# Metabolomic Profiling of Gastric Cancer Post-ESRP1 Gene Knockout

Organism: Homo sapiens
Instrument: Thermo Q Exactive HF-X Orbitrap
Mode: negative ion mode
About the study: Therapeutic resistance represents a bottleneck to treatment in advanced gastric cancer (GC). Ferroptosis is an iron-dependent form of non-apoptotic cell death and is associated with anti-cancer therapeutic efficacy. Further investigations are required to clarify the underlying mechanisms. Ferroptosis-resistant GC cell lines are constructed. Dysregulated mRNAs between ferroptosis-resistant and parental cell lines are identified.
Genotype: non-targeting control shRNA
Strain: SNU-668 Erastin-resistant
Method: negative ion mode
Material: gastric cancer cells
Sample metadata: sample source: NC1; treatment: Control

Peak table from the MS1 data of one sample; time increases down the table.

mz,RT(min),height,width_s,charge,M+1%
476.920,0.41,7.7e5,1,-,-
368.999,0.41,7.3e5,2,-,-
116.920,0.41,3.3e5,4,-,-
245.063,0.41,2.8e5,1,-,-
378.914,0.42,3.1e6,1,-,-
430.927,0.42,1.7e6,2,-,-
310.927,0.42,1.6e6,2,-,-
349.060,0.42,1.3e6,1,-,-
338.988,0.42,1.2e6,2,-,-
129.975,0.42,1.1e6,2,-,-
281.073,0.42,9.8e5,2,-,-
374.906,0.42,9.3e5,2,-,-
514.888,0.42,8.8e5,2,-,-
242.939,0.42,6.7e5,2,-,-
458.867,0.42,5.4e5,2,-,-
442.893,0.42,4.7e5,1,-,-
360.970,0.42,4.4e5,2,-,-
526.854,0.42,4.2e5,1,-,-
594.841,0.42,4.0e5,1,-,-
157.011,0.42,3.7e5,3,-,-
610.815,0.42,3.3e5,1,-,-
510.880,0.42,3.3e5,1,-,-
468.896,0.42,3.2e6,1,-,-
452.922,0.42,3.0e6,1,-,-
536.883,0.42,2.4e6,1,-,-
520.909,0.42,1.7e6,1,-,-
348.895,0.42,1.6e6,2,-,-
196.946,0.42,1.6e6,2,-,-
552.857,0.42,1.6e6,1,-,-
484.870,0.42,1.5e6,1,-,-
604.870,0.42,1.5e6,1,-,-
416.883,0.42,1.4e6,1,-,-
620.844,0.42,1.3e6,1,-,-
280.908,0.42,9.9e5,2,-,-
390.880,0.42,6.1e5,2,-,-
365.034,0.42,4.4e5,1,-,-
229.059,0.42,3.6e5,2,-,-
406.875,0.43,2.6e6,1,-,-
390.901,0.43,2.4e6,1,-,-
300.932,0.43,2.2e6,1,-,-
186.938,0.43,2.2e6,2,-,-
316.905,0.43,1.8e6,2,-,-
474.862,0.43,1.8e6,1,-,-
422.849,0.43,1.5e6,1,-,-
333.059,0.43,1.5e6,2,-,-
232.932,0.43,1.3e6,1,-,-
357.020,0.43,1.2e6,1,-,-
259.022,0.43,1.1e6,2,-,-
210.949,0.43,8.4e5,1,-,-
490.836,0.43,8.3e5,1,-,-
284.916,0.43,3.3e6,1,-,-
248.918,0.43,2.5e6,1,-,-
238.931,0.43,2.3e6,3,-,-
328.859,0.43,2.2e6,2,-,-
312.885,0.43,2.1e6,1,-,-
306.919,0.43,2.0e6,3,-,-
354.861,0.43,1.5e6,2,-,-
396.846,0.43,1.5e6,1,-,-
322.893,0.43,1.3e6,2,-,-
300.890,0.43,1.3e6,2,-,-
380.872,0.43,1.2e6,1,-,-
260.892,0.43,1.1e6,1,-,-
286.874,0.43,1.0e6,1,-,-
290.036,0.43,1.0e6,2,-,-
240.928,0.43,9.9e5,2,-,-
330.856,0.43,8.8e5,2,-,-
464.833,0.43,8.0e5,1,-,-
390.859,0.43,7.7e5,1,-,-
344.853,0.43,7.5e5,1,-,-
308.916,0.43,6.8e5,2,-,-
342.874,0.43,6.7e5,1,-,-
314.882,0.43,6.7e5,1,-,-
324.890,0.43,6.0e5,2,-,-
406.854,0.43,4.3e5,2,-,-
90.986,0.43,3.6e5,2,-,-
448.838,0.43,3.6e5,2,-,-
146.946,0.43,3.6e5,1,-,-
275.017,0.43,3.5e5,1,-,-
474.841,0.43,3.3e5,2,-,-
260.871,0.44,2.9e6,2,-,-
170.944,0.44,2.1e6,2,-,-
254.906,0.44,1.6e6,2,-,-
306.877,0.44,1.4e6,2,-,-
246.894,0.44,1.4e6,2,-,-
302.856,0.44,1.4e6,2,-,-
224.912,0.44,1.3e6,2,-,-
262.869,0.44,1.2e6,1,-,-
386.817,0.44,1.1e6,1,-,-
344.832,0.44,1.0e6,1,-,-
290.903,0.44,9.8e5,1,-,-
203.056,0.44,9.2e5,2,-,-
298.887,0.44,9.1e5,1,-,-
412.819,0.44,7.5e5,2,-,-
256.903,0.44,6.7e5,2,-,-
276.845,0.44,6.1e5,1,-,-
176.909,0.44,5.5e5,2,-,-
396.826,0.44,5.5e5,1,-,-
380.851,0.44,5.4e5,1,-,-
380.830,0.44,5.1e5,1,-,-
308.874,0.44,5.1e5,1,-,-
